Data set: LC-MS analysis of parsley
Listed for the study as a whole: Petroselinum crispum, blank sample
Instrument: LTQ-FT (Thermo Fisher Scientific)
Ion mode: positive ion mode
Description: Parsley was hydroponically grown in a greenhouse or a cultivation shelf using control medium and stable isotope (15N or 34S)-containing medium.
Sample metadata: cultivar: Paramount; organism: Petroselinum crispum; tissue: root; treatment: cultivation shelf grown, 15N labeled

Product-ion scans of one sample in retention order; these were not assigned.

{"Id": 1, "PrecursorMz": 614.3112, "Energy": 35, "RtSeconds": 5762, "peak_list": [[597.372,58.89],[596.555,74.95],[595.495,100.00],[583.261,19.79],[568.531,27.20],[567.555,48.71],[555.561,28.30],[553.488,47.19],[513.143,23.01],[509.482,18.91],[484.271,27.83],[464.180,19.09],[441.338,22.57],[425.246,23.18]]}

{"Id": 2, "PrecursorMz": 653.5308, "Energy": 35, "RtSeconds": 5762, "peak_list": [[635.599,100.00],[634.769,16.11],[621.498,3.60],[617.482,6.80],[611.746,4.45],[593.053,5.07],[523.593,3.75],[521.339,4.62],[443.384,3.92],[403.317,6.98],[323.089,3.90],[273.231,4.49],[272.097,4.24],[271.124,3.62]]}

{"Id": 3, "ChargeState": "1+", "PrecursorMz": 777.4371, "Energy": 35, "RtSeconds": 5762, "peak_list": [[759.473,100.00],[733.588,35.94],[715.667,24.16],[704.319,11.16],[649.764,12.47],[631.571,17.35],[629.614,12.49],[603.563,12.89],[599.555,21.94],[591.412,51.07],[581.399,14.43],[565.687,11.63],[537.446,11.31],[525.620,16.10]]}

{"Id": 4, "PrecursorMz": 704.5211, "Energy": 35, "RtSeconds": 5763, "peak_list": [[687.452,14.15],[686.637,100.00],[685.815,69.43],[669.601,11.83],[667.836,13.31],[659.386,16.99],[657.841,10.75],[619.542,9.97],[615.670,12.08],[570.796,14.22],[561.727,12.27],[477.521,10.10],[463.534,12.88],[424.229,10.31]]}

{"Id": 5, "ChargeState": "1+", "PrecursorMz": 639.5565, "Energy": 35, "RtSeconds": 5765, "peak_list": [[623.513,13.10],[622.611,62.55],[621.659,86.04],[612.741,16.26],[611.631,32.06],[595.766,14.27],[407.955,19.67],[406.921,74.17],[390.427,23.01],[389.403,100.00],[387.224,39.84],[370.738,15.27],[369.322,23.52],[249.132,17.24]]}

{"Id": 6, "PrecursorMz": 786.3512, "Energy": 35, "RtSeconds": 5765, "peak_list": [[768.648,36.94],[767.651,100.00],[742.788,17.82],[741.040,9.28],[739.701,16.78],[729.176,9.56],[728.060,9.32],[725.399,23.68],[723.421,16.05],[644.734,21.14],[643.607,36.79],[638.731,8.16],[533.148,8.95],[391.341,9.19]]}

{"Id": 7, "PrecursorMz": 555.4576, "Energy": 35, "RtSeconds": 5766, "peak_list": [[538.315,9.84],[537.346,32.96],[519.283,8.62],[509.295,12.07],[495.507,7.15],[491.587,5.94],[485.551,6.93],[481.313,7.34],[471.458,8.29],[367.240,8.54],[303.197,39.09],[291.080,28.00],[273.302,100.00],[227.209,7.79]]}

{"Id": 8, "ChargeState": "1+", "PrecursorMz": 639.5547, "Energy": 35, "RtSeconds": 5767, "peak_list": [[621.590,100.00],[620.587,26.54],[611.714,21.01],[513.547,10.93],[477.387,20.70],[476.341,14.39],[427.363,9.60],[407.093,47.24],[406.205,16.97],[389.420,70.41],[388.452,10.02],[387.361,29.71],[371.412,13.07],[369.362,10.11]]}

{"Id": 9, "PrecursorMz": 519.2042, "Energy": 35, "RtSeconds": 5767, "peak_list": [[501.473,12.04],[500.315,7.08],[487.179,7.31],[461.527,3.86],[372.292,9.91],[371.234,100.00],[271.120,5.32]]}

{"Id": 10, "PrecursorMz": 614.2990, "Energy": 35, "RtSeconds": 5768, "peak_list": [[597.397,52.83],[596.409,95.95],[595.505,100.00],[569.129,16.94],[568.358,29.10],[567.571,50.20],[555.497,18.09],[553.541,34.72],[551.447,19.54],[550.406,25.20],[526.676,17.22],[486.358,17.14],[447.344,19.67],[411.218,22.52]]}

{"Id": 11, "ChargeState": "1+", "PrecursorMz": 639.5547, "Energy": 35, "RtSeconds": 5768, "peak_list": [[622.524,62.30],[621.572,68.55],[612.671,11.07],[611.698,21.07],[594.850,7.87],[407.769,11.37],[406.911,61.13],[390.326,18.24],[389.339,100.00],[387.226,51.32],[372.326,10.66],[371.437,23.12],[369.318,9.01],[205.088,10.69]]}

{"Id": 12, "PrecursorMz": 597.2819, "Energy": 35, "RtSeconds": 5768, "peak_list": [[579.648,30.08],[578.564,21.14],[569.601,5.44],[568.590,8.36],[565.597,6.29],[551.423,5.05],[547.464,5.03],[537.327,5.51],[404.456,5.11],[403.294,100.00],[402.268,5.28],[389.208,10.16],[385.378,5.30],[241.239,11.33]]}

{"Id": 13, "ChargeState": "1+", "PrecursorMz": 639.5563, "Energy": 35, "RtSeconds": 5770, "peak_list": [[621.539,100.00],[620.632,30.69],[611.806,32.50],[593.398,11.35],[579.269,16.22],[553.185,11.24],[476.291,32.57],[428.329,12.06],[406.843,62.50],[389.456,85.30],[388.298,12.46],[387.234,29.96],[371.345,15.06],[369.193,17.72]]}

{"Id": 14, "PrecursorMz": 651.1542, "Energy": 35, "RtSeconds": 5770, "peak_list": [[633.611,13.87],[632.754,26.03],[591.579,5.19],[589.543,3.27],[577.651,3.89],[565.144,5.06],[533.157,3.16],[520.988,3.34],[519.248,62.30],[475.099,3.26],[473.482,4.30],[432.999,5.04],[271.047,100.00]]}

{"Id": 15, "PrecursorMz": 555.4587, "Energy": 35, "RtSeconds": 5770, "peak_list": [[537.504,50.24],[536.666,12.51],[519.407,9.44],[511.297,9.53],[509.597,28.32],[457.529,9.44],[425.244,8.66],[407.410,15.37],[303.179,43.77],[293.347,7.49],[291.262,25.29],[273.256,100.00],[227.226,9.24],[219.154,8.24]]}

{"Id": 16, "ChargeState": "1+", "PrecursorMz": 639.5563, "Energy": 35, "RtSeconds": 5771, "peak_list": [[622.567,64.45],[621.611,85.21],[612.628,17.03],[611.668,18.75],[594.712,11.64],[406.903,83.74],[390.335,29.13],[389.332,100.00],[388.467,26.90],[387.324,43.41],[371.289,12.34],[369.330,25.71],[215.234,10.61],[205.107,10.68]]}

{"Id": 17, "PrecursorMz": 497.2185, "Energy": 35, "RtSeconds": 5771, "peak_list": [[479.390,100.00],[478.423,31.62],[465.016,10.08],[461.495,10.18],[451.337,33.69],[439.432,12.04],[437.387,10.16],[423.434,10.91],[396.887,10.17],[349.181,41.06],[331.140,20.17],[248.932,47.97],[184.997,14.83],[149.047,40.43]]}

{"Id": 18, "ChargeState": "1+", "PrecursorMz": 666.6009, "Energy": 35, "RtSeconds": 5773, "peak_list": [[649.622,9.02],[648.649,100.00],[622.666,12.49],[610.484,7.67],[602.869,8.70],[564.548,10.97],[550.012,9.88],[536.512,8.91],[522.540,8.59],[421.424,9.72],[384.351,18.62],[383.273,9.33],[351.252,8.09],[311.328,8.79]]}

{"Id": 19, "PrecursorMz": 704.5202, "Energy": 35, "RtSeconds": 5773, "peak_list": [[687.913,19.75],[686.745,38.28],[685.962,100.00],[659.744,13.34],[658.730,15.38],[647.698,13.00],[643.881,16.81],[629.595,15.71],[615.543,12.46],[603.603,20.69],[576.207,13.70],[562.080,14.72],[509.507,12.76],[426.680,13.96]]}

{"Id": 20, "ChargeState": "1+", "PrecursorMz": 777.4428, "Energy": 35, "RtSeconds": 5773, "peak_list": [[759.586,100.00],[758.802,36.91],[733.752,38.67],[732.992,36.08],[715.653,57.86],[649.493,23.22],[631.680,33.45],[629.565,23.07],[599.503,48.44],[592.420,20.73],[591.315,88.82],[565.638,33.72],[525.446,44.70],[493.574,15.70]]}

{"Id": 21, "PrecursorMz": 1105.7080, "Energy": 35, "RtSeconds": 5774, "peak_list": [[1086.440,62.05],[1068.873,41.13],[1062.123,59.53],[1047.368,44.79],[951.509,39.32],[776.457,64.45],[726.379,71.04],[687.603,40.01],[679.874,50.77],[655.559,100.00],[567.484,46.82],[557.394,39.81],[509.323,39.04],[479.263,68.63]]}

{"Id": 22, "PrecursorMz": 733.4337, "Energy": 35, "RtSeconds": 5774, "peak_list": [[715.600,100.00],[714.969,33.03],[705.600,33.30],[703.975,6.99],[697.591,17.09],[687.497,12.38],[673.669,5.47],[671.497,5.89],[645.434,6.35],[621.561,29.27],[603.574,11.43],[602.509,6.82],[594.413,8.33],[547.388,10.32]]}

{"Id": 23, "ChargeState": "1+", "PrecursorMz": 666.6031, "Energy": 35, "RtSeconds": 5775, "peak_list": [[649.370,8.44],[648.547,100.00],[630.580,8.35],[622.816,6.68],[622.193,8.33],[606.651,13.01],[604.419,10.07],[562.734,7.20],[538.196,10.65],[448.312,7.86],[420.364,8.36],[385.111,6.54],[288.281,8.03],[283.002,6.67]]}

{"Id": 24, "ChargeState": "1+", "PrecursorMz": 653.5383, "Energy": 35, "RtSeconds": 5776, "peak_list": [[635.643,100.00],[634.735,23.86],[625.717,3.82],[607.339,15.16],[603.274,5.17],[599.558,9.53],[592.988,5.59],[549.043,5.00],[505.424,5.67],[467.517,4.25],[405.396,3.80],[403.281,5.65],[387.262,4.91],[271.177,4.36]]}

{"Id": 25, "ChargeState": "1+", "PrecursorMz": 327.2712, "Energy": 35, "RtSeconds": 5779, "peak_list": [[310.275,79.35],[309.272,100.00],[292.198,5.20],[285.274,11.44],[284.238,8.47],[249.156,8.73],[228.202,7.71],[227.177,10.12],[213.089,7.66],[200.078,5.16],[199.085,14.81],[198.243,10.39],[143.005,5.32],[129.029,9.19]]}

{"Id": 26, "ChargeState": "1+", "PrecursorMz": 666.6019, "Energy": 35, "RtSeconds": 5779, "peak_list": [[650.443,18.88],[649.534,36.52],[648.513,100.00],[620.423,12.01],[608.406,9.46],[607.420,14.66],[592.488,9.80],[522.329,10.37],[511.684,10.67],[504.193,16.85],[476.402,9.35],[412.347,12.72],[385.211,12.09],[287.360,12.36]]}

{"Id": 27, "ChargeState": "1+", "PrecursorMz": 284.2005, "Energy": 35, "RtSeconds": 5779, "peak_list": [[267.301,6.46],[266.211,37.23],[256.224,57.81],[200.169,22.30],[199.049,15.52],[198.067,6.74],[186.141,18.74],[185.194,17.83],[184.080,11.04],[168.167,9.28],[158.115,11.38],[157.073,100.00],[156.046,29.08],[129.964,23.29]]}

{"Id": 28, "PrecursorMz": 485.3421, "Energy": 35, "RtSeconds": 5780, "peak_list": [[467.439,100.00],[466.740,18.60],[457.448,50.05],[439.421,14.14],[429.510,13.10],[401.381,13.70],[387.285,29.13],[359.380,56.10],[357.405,24.07],[355.399,14.36],[345.102,15.52],[343.313,16.55],[317.088,14.33],[305.170,14.44]]}

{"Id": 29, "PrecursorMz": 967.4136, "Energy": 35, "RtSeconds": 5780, "peak_list": [[949.791,24.28],[948.720,100.00],[931.327,21.01],[913.909,17.86],[905.984,19.15],[899.369,16.33],[782.713,15.78],[774.682,26.71],[738.395,19.78],[698.695,20.61],[681.592,26.37],[664.948,16.33],[649.340,18.54],[497.476,16.94]]}

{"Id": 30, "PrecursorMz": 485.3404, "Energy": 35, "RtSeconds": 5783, "peak_list": [[467.529,100.00],[453.316,19.15],[439.405,11.72],[415.393,11.18],[401.413,16.00],[387.376,25.49],[373.352,20.62],[371.260,11.08],[369.319,14.94],[359.439,37.52],[357.341,24.35],[345.254,10.60],[343.380,15.33],[281.284,11.02]]}

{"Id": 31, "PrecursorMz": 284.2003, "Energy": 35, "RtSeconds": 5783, "peak_list": [[266.221,40.72],[256.250,56.15],[242.205,8.25],[200.097,24.54],[199.079,14.72],[198.201,7.90],[186.065,24.16],[185.110,15.88],[184.078,9.59],[168.125,10.99],[158.034,11.46],[157.062,100.00],[156.064,29.93],[130.094,21.25]]}

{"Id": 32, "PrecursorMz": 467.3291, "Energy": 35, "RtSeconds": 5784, "peak_list": [[449.381,100.00],[448.385,17.76],[439.523,45.75],[425.214,21.79],[409.429,17.14],[397.435,15.49],[383.337,49.44],[369.372,53.52],[368.362,28.03],[355.244,35.35],[341.181,25.66],[283.186,22.95],[271.206,23.95],[257.194,17.05]]}

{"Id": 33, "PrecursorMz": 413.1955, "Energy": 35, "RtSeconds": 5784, "peak_list": [[398.404,7.59],[395.326,14.28],[394.351,13.89],[385.270,4.19],[382.237,15.67],[381.245,6.84],[245.120,100.00],[221.129,10.41],[219.120,69.58],[214.156,8.93],[207.120,29.37],[195.167,15.58],[181.061,81.93],[166.052,10.06]]}

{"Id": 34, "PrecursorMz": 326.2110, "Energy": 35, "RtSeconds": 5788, "peak_list": [[308.357,55.66],[298.322,22.41],[284.355,58.06],[283.195,49.05],[282.240,11.05],[266.305,14.29],[240.200,23.33],[228.143,10.25],[227.202,20.45],[226.159,18.63],[212.202,9.41],[198.065,100.00],[184.060,10.71],[182.165,9.39]]}

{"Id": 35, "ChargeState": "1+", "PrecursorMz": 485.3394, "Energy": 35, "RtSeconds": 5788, "peak_list": [[467.372,100.00],[453.379,17.11],[439.419,12.11],[401.434,12.00],[387.376,25.68],[386.274,15.81],[373.285,15.21],[369.388,16.22],[359.293,32.98],[357.294,14.20],[345.390,11.94],[343.309,16.33],[341.277,12.65],[331.282,11.26]]}

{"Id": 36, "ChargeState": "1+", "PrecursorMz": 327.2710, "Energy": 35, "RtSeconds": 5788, "peak_list": [[310.255,98.68],[309.265,100.00],[299.345,8.00],[285.331,14.95],[284.281,8.95],[249.231,10.11],[228.085,8.21],[227.134,9.94],[213.170,7.91],[200.145,6.27],[199.065,19.69],[198.120,10.08],[143.012,7.77],[128.909,10.69]]}

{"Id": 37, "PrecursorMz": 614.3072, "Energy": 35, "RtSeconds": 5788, "peak_list": [[597.705,17.58],[596.723,100.00],[595.548,76.86],[571.677,11.75],[567.579,30.83],[564.505,13.29],[555.464,14.76],[553.564,32.84],[465.530,12.50],[427.178,14.26],[415.346,11.69],[381.327,11.29],[351.299,12.66],[283.088,12.94]]}

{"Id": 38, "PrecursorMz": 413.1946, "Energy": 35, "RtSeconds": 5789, "peak_list": [[398.331,11.70],[395.330,29.71],[394.355,18.19],[382.349,26.20],[381.284,7.97],[245.171,100.00],[231.226,5.89],[221.044,41.09],[219.140,71.09],[214.261,10.35],[207.061,34.18],[195.182,20.64],[181.128,94.14],[166.111,8.14]]}

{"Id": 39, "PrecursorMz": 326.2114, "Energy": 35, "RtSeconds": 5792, "peak_list": [[308.293,59.57],[298.231,18.98],[284.306,53.32],[283.247,44.82],[282.284,9.16],[268.180,9.70],[266.271,18.73],[240.183,20.72],[227.146,22.08],[226.120,14.81],[212.193,9.11],[198.079,100.00],[184.043,11.80],[182.101,9.01]]}

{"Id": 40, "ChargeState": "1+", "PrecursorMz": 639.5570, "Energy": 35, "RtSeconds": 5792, "peak_list": [[621.555,100.00],[620.579,26.20],[611.730,20.86],[595.489,13.93],[581.405,9.67],[579.549,10.18],[553.730,10.07],[429.471,13.22],[406.955,48.90],[389.316,68.41],[388.250,8.74],[387.269,27.25],[371.308,16.67],[369.372,11.32]]}

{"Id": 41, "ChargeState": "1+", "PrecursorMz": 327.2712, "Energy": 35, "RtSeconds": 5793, "peak_list": [[310.282,70.90],[309.284,100.00],[299.328,6.92],[285.262,8.62],[284.235,8.29],[249.112,7.54],[228.193,6.41],[227.147,9.65],[213.117,8.50],[199.073,13.95],[198.100,5.67],[154.992,5.62],[143.056,6.13],[128.920,6.62]]}

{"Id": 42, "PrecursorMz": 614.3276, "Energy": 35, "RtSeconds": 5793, "peak_list": [[597.493,48.07],[596.533,95.21],[595.406,100.00],[583.291,17.92],[578.381,24.54],[569.287,14.61],[568.581,14.18],[567.654,35.16],[554.443,14.21],[553.479,15.19],[536.215,13.68],[415.389,18.08],[365.165,19.09],[221.099,13.96]]}

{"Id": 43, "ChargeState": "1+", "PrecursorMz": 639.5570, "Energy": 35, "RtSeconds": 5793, "peak_list": [[623.542,12.93],[622.578,44.19],[621.544,69.68],[612.666,13.00],[611.661,24.41],[429.366,13.42],[407.128,65.28],[406.465,23.22],[390.265,27.78],[389.368,100.00],[388.434,14.22],[387.196,39.55],[371.277,21.91],[369.336,15.91]]}

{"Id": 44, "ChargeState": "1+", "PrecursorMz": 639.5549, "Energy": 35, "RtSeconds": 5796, "peak_list": [[621.609,100.00],[620.707,30.05],[611.643,25.10],[579.666,8.57],[429.374,22.14],[411.413,9.99],[407.027,47.09],[406.259,14.34],[389.406,85.25],[388.447,9.59],[387.255,32.96],[371.326,19.13],[369.290,17.10],[271.149,7.79]]}

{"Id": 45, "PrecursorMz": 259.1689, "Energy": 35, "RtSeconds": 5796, "peak_list": [[241.049,16.61],[231.143,25.05],[203.093,25.61],[189.142,16.65],[175.084,26.10],[173.967,100.00],[161.040,42.55],[153.021,32.98],[146.964,65.28],[143.117,16.67],[133.031,21.34],[121.052,16.82],[106.936,85.94],[79.003,19.38]]}

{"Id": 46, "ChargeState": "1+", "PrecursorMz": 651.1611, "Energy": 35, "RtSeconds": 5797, "peak_list": [[633.435,26.54],[632.590,18.81],[614.939,5.06],[605.519,7.61],[604.294,3.90],[591.610,6.71],[519.215,79.93],[482.465,4.11],[481.408,4.60],[475.375,3.94],[473.455,6.43],[433.138,8.41],[313.143,3.92],[271.163,100.00]]}

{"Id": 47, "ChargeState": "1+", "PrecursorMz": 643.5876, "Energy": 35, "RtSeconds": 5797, "peak_list": [[626.586,27.03],[625.508,100.00],[624.668,34.50],[611.469,20.73],[599.606,10.80],[598.703,18.23],[597.538,10.91],[589.736,9.74],[585.627,12.51],[583.380,17.74],[555.428,16.37],[499.296,9.99],[409.479,11.00],[371.111,10.06]]}

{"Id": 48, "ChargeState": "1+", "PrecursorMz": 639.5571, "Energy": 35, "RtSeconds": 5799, "peak_list": [[621.494,100.00],[620.564,22.92],[611.518,18.80],[607.529,12.67],[575.315,9.20],[551.379,12.07],[429.256,11.83],[412.456,14.98],[411.488,9.20],[407.180,37.48],[389.307,72.66],[387.174,25.02],[371.195,19.18],[369.218,11.30]]}

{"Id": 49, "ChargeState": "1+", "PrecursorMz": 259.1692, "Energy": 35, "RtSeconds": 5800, "peak_list": [[231.125,22.33],[203.172,25.05],[189.132,19.24],[175.118,19.62],[174.007,100.00],[161.023,37.26],[153.126,27.42],[149.106,15.28],[147.054,57.91],[133.074,21.03],[121.055,17.24],[119.002,16.72],[107.010,91.11],[78.952,18.84]]}

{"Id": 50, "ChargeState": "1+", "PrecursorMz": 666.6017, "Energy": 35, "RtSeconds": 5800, "peak_list": [[649.489,23.33],[648.562,100.00],[635.423,10.96],[630.433,19.60],[620.211,14.15],[609.562,15.04],[607.470,10.96],[598.431,19.13],[594.565,11.08],[592.555,18.71],[554.454,11.24],[536.731,16.25],[483.340,17.24],[425.250,11.83]]}

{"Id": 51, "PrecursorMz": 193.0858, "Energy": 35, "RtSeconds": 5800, "peak_list": [[165.011,100.00],[163.093,53.17],[135.031,25.83],[107.045,5.64]]}

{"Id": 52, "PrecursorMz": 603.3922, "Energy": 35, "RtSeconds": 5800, "peak_list": [[585.521,100.00],[584.732,42.82],[567.516,20.29],[559.462,33.35],[549.644,11.28],[544.673,5.92],[543.683,6.08],[542.224,5.98],[505.558,6.59],[486.537,6.35],[483.513,5.99],[469.544,5.69],[345.360,59.96],[327.130,9.63]]}

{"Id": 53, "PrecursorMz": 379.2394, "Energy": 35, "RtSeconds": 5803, "peak_list": [[295.196,31.13],[281.246,81.59],[280.127,18.16],[279.173,100.00],[273.190,90.38],[269.236,11.92],[267.235,24.91],[255.269,18.54],[241.181,10.62],[239.197,9.94],[225.146,12.85],[199.198,20.25],[189.229,18.35],[175.022,27.37]]}

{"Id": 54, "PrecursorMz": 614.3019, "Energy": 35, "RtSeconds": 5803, "peak_list": [[597.466,77.44],[596.383,55.47],[595.504,100.00],[577.422,33.15],[569.524,25.27],[568.775,21.00],[567.648,66.75],[553.480,27.20],[483.453,23.03],[441.474,23.13],[415.314,65.28],[410.805,25.59],[331.326,20.96],[309.043,21.92]]}

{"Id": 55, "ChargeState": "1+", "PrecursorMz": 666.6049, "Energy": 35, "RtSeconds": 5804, "peak_list": [[649.516,49.54],[648.516,100.00],[634.565,14.75],[632.473,15.44],[630.764,10.89],[621.547,10.06],[607.461,11.40],[606.430,14.48],[592.057,10.18],[538.122,9.66],[533.789,12.01],[522.577,14.95],[518.256,17.57],[488.142,10.84]]}

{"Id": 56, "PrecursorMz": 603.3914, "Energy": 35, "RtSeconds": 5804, "peak_list": [[585.575,100.00],[584.723,26.20],[567.609,8.22],[567.000,4.33],[559.521,10.50],[549.681,5.99],[543.597,5.89],[499.329,4.87],[487.542,4.10],[483.466,6.76],[471.456,4.37],[357.439,11.71],[345.301,41.04],[327.394,3.73]]}

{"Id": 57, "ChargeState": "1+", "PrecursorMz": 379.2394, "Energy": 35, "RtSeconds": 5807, "peak_list": [[361.381,9.27],[295.269,30.05],[281.154,68.80],[280.107,14.22],[279.120,100.00],[273.246,87.45],[269.246,8.69],[267.159,26.71],[255.169,10.55],[241.206,11.13],[225.132,14.72],[199.040,16.19],[189.178,14.54],[175.134,25.34]]}

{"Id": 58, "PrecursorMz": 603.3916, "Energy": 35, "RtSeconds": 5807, "peak_list": [[585.508,100.00],[584.653,13.83],[567.447,15.66],[559.453,7.51],[549.517,6.48],[539.545,5.17],[487.493,3.87],[483.503,8.24],[471.509,3.20],[417.253,3.31],[357.437,7.35],[345.388,29.17],[344.737,6.67],[327.324,3.70]]}

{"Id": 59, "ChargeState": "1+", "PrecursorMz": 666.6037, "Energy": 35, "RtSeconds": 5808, "peak_list": [[649.580,27.88],[648.534,100.00],[638.490,21.53],[634.696,15.08],[622.813,12.19],[606.426,29.10],[590.718,9.77],[580.289,10.45],[566.755,15.45],[515.360,10.47],[366.389,12.90],[336.341,11.61],[311.357,10.35],[271.283,11.60]]}

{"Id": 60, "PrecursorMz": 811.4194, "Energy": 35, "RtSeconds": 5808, "peak_list": [[793.549,100.00],[792.526,34.03],[775.635,25.00],[749.430,20.13],[735.615,26.71],[717.382,23.00],[707.595,12.89],[689.483,17.80],[631.481,16.38],[613.518,37.96],[587.501,13.88],[585.547,14.84],[559.611,27.98],[500.723,13.64]]}

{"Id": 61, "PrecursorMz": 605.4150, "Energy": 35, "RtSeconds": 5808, "peak_list": [[587.564,46.29],[586.538,83.84],[569.476,5.76],[568.542,12.55],[550.553,6.37],[547.434,6.03],[545.489,7.71],[484.518,5.29],[438.435,5.26],[437.237,42.09],[411.243,100.00],[347.426,5.00],[346.321,12.61],[345.245,9.26]]}

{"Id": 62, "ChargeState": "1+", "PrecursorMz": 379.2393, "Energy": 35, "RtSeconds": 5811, "peak_list": [[361.417,8.00],[295.180,25.83],[281.122,71.24],[280.149,18.29],[279.143,100.00],[273.213,87.55],[267.242,24.57],[255.167,13.53],[241.174,7.47],[239.206,8.65],[225.133,11.83],[198.993,20.14],[189.093,17.09],[175.117,26.37]]}

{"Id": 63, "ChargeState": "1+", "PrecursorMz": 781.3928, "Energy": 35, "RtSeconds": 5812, "peak_list": [[763.597,100.00],[762.780,84.03],[745.549,14.22],[721.609,10.11],[697.674,15.14],[687.542,16.22],[613.505,12.12],[611.420,12.93],[433.349,9.04],[409.456,15.22],[391.329,45.90],[363.390,11.82],[349.292,12.82],[321.255,19.79]]}

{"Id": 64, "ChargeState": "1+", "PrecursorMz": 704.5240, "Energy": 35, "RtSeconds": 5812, "peak_list": [[687.651,32.67],[686.542,100.00],[685.548,87.94],[674.343,20.50],[658.517,22.88],[646.689,22.08],[645.352,73.78],[643.917,21.86],[630.287,23.68],[617.607,13.46],[593.407,18.81],[524.953,21.68],[523.536,41.75],[511.477,15.01]]}

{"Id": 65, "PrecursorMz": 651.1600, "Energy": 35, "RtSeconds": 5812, "peak_list": [[633.581,18.46],[632.537,19.30],[614.928,3.08],[601.607,3.86],[591.437,3.96],[565.278,5.86],[563.553,3.19],[519.177,58.84],[474.837,3.34],[433.026,5.21],[431.037,3.34],[403.297,4.06],[271.062,100.00]]}

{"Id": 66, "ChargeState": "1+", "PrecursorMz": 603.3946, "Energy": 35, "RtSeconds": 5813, "peak_list": [[586.521,44.41],[585.518,100.00],[568.602,3.84],[567.471,9.28],[549.494,6.41],[487.423,4.14],[484.542,4.30],[483.436,8.79],[473.468,3.08],[437.455,6.38],[357.353,3.35],[346.401,3.35],[345.266,14.79]]}

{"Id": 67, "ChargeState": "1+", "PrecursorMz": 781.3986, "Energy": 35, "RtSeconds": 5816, "peak_list": [[763.556,100.00],[762.659,49.76],[735.577,7.33],[705.530,11.47],[611.269,13.49],[583.406,10.25],[537.427,9.08],[501.341,11.88],[409.307,11.75],[391.365,36.04],[363.386,15.03],[349.292,7.08],[321.212,15.26],[225.261,8.64]]}

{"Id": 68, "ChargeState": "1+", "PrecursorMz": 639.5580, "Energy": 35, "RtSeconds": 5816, "peak_list": [[622.647,30.86],[621.607,64.99],[612.549,6.81],[611.573,13.90],[565.762,7.27],[408.089,13.50],[406.815,80.18],[390.346,21.09],[389.378,100.00],[388.158,8.97],[387.283,41.87],[371.364,12.59],[369.354,9.34],[283.217,6.45]]}

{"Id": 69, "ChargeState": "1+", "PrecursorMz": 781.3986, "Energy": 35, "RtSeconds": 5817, "peak_list": [[764.646,47.80],[763.508,100.00],[746.607,9.83],[705.596,12.13],[611.403,10.31],[537.427,12.99],[409.270,20.06],[392.324,11.94],[391.380,38.04],[363.299,15.26],[349.334,11.91],[331.189,11.61],[321.268,14.09],[307.127,10.85]]}

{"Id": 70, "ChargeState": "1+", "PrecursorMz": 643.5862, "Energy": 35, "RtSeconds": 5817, "peak_list": [[625.362,100.00],[613.709,14.71],[607.264,10.75],[597.220,20.20],[583.530,14.59],[545.701,15.05],[531.539,15.15],[517.691,14.12],[475.544,11.96],[450.254,12.94],[449.262,11.52],[437.519,32.71],[409.367,12.73],[351.339,11.66]]}

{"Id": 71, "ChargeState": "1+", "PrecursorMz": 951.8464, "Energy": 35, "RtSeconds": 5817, "peak_list": [[936.016,100.00],[934.995,16.54],[933.973,6.56],[933.278,8.60],[905.602,4.93],[892.087,6.58],[759.947,7.26],[701.809,4.48],[701.186,4.42],[697.607,29.25],[683.342,6.50],[449.347,6.63],[431.236,25.71],[347.328,5.65]]}

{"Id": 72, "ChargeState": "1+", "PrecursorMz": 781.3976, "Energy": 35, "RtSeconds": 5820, "peak_list": [[763.567,100.00],[762.572,28.20],[745.469,8.61],[705.375,9.84],[629.372,12.96],[611.397,11.63],[537.511,8.92],[519.340,15.43],[409.192,15.75],[391.261,36.50],[373.247,8.96],[363.230,20.10],[349.316,11.21],[321.135,16.50]]}

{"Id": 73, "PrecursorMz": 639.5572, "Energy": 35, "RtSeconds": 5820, "peak_list": [[621.576,100.00],[620.743,31.74],[611.789,13.82],[611.144,8.50],[603.602,11.02],[575.446,9.11],[509.345,8.83],[412.473,20.91],[406.796,82.23],[389.304,99.56],[387.384,44.07],[371.363,16.85],[369.262,21.77],[205.166,7.67]]}

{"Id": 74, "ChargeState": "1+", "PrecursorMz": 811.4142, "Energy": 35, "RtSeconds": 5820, "peak_list": [[793.536,100.00],[792.692,17.98],[775.700,15.34],[749.623,21.91],[747.602,12.89],[735.560,30.20],[717.468,31.08],[689.624,49.00],[647.618,13.98],[631.524,16.33],[613.488,42.58],[585.526,29.64],[559.671,37.33],[501.570,48.05]]}

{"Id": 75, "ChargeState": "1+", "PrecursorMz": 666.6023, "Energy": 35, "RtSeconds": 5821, "peak_list": [[649.552,100.00],[648.850,10.69],[639.792,8.17],[623.415,9.63],[621.558,10.39],[607.573,9.45],[605.585,5.62],[551.441,6.76],[537.378,5.68],[519.445,7.06],[511.288,6.85],[501.144,6.98],[477.497,5.44],[426.967,4.93]]}

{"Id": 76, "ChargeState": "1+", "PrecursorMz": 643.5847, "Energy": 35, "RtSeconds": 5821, "peak_list": [[626.624,16.86],[625.485,100.00],[624.711,28.08],[545.730,17.52],[544.698,18.12],[531.862,24.26],[504.503,16.80],[502.909,20.12],[491.499,18.47],[475.532,34.11],[463.564,18.60],[450.468,20.80],[437.500,45.58],[197.077,20.53]]}

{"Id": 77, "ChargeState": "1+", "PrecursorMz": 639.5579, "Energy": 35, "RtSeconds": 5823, "peak_list": [[621.556,77.93],[620.580,22.91],[611.569,11.11],[607.673,8.78],[537.282,6.93],[430.131,9.88],[412.320,19.65],[411.438,15.47],[406.971,48.27],[406.190,10.69],[389.386,100.00],[387.193,44.82],[371.311,20.07],[205.026,11.21]]}

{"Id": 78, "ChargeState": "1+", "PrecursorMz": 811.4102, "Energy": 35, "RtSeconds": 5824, "peak_list": [[793.612,100.00],[792.558,20.94],[749.657,19.18],[735.691,29.74],[717.518,33.50],[689.567,36.96],[631.648,30.69],[613.572,60.74],[585.641,19.54],[569.388,14.82],[561.455,18.43],[559.463,53.03],[541.587,22.20],[501.543,58.79]]}

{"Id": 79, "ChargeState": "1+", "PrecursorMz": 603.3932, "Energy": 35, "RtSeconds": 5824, "peak_list": [[587.527,18.51],[586.533,63.23],[568.432,7.28],[550.583,4.66],[484.535,4.86],[437.298,4.42],[411.319,100.00],[410.385,5.29]]}

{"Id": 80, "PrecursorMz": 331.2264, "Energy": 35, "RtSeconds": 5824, "peak_list": [[313.315,35.94],[275.199,31.42],[263.215,28.25],[249.231,27.64],[235.095,11.30],[207.209,17.72],[195.036,58.30],[193.087,9.87],[189.177,36.50],[179.082,17.55],[151.070,12.39],[147.103,10.28],[133.102,9.95],[124.967,100.00]]}

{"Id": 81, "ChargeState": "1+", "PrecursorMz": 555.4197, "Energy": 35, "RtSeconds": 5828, "peak_list": [[513.599,17.41],[499.559,14.15],[471.474,15.52],[457.404,30.18],[443.410,23.58],[431.426,16.13],[429.488,16.49],[417.388,16.64],[415.339,19.08],[405.404,27.00],[403.410,18.07],[377.323,13.78],[365.369,34.62],[363.320,100.00]]}

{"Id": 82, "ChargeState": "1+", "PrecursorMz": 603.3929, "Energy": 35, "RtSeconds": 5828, "peak_list": [[585.556,100.00],[584.601,10.76],[567.468,11.87],[549.510,8.76],[487.488,4.10],[483.453,9.38],[385.271,3.02]]}

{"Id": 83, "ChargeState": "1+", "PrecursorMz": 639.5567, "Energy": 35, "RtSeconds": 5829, "peak_list": [[621.610,100.00],[620.677,39.94],[611.846,18.47],[611.037,12.63],[589.534,11.19],[412.407,21.63],[411.313,18.20],[406.904,72.90],[390.735,9.74],[389.352,98.10],[386.844,22.03],[371.346,19.49],[369.362,18.86],[205.066,16.16]]}

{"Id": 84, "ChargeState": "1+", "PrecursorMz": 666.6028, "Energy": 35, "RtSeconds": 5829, "peak_list": [[649.550,57.67],[648.612,100.00],[638.890,20.87],[620.722,11.72],[607.863,10.91],[605.773,19.95],[600.767,11.32],[576.692,14.89],[572.519,12.67],[550.136,12.21],[513.378,11.51],[438.702,13.21],[438.002,11.74],[419.423,13.98]]}

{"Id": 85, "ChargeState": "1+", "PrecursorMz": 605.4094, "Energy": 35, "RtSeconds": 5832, "peak_list": [[587.552,3.27],[586.553,8.70],[411.288,100.00]]}

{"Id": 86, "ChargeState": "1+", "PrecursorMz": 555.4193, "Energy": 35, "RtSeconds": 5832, "peak_list": [[537.485,15.78],[499.572,16.61],[471.566,17.21],[457.480,39.09],[443.438,23.97],[431.446,20.72],[429.443,18.53],[419.386,15.95],[417.393,18.86],[415.464,24.67],[405.395,26.93],[403.416,27.12],[365.302,40.04],[363.374,100.00]]}

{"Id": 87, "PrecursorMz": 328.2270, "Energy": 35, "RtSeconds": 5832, "peak_list": [[310.275,19.48],[309.274,14.01],[286.290,100.00],[285.244,7.02],[284.272,5.55],[270.251,10.84],[268.228,41.21],[260.220,3.53],[242.175,3.55]]}

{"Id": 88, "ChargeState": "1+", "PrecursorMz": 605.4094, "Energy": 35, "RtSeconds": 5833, "peak_list": [[412.324,22.38],[411.309,100.00]]}

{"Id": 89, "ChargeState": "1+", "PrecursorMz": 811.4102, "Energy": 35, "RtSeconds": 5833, "peak_list": [[793.585,100.00],[792.504,18.35],[775.608,18.41],[749.681,22.91],[735.637,26.66],[717.398,29.42],[689.613,32.18],[671.509,20.12],[631.636,20.21],[613.474,55.62],[569.577,21.84],[559.465,63.96],[501.514,51.90],[483.476,20.00]]}

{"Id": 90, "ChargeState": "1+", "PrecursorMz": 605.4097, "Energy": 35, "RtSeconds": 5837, "peak_list": [[586.558,5.66],[411.265,100.00]]}

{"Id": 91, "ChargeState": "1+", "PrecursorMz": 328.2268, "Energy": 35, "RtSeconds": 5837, "peak_list": [[310.291,17.26],[309.314,7.70],[300.316,3.43],[286.289,100.00],[284.246,5.16],[270.266,11.42],[268.235,44.26],[260.210,3.63],[242.196,4.00]]}
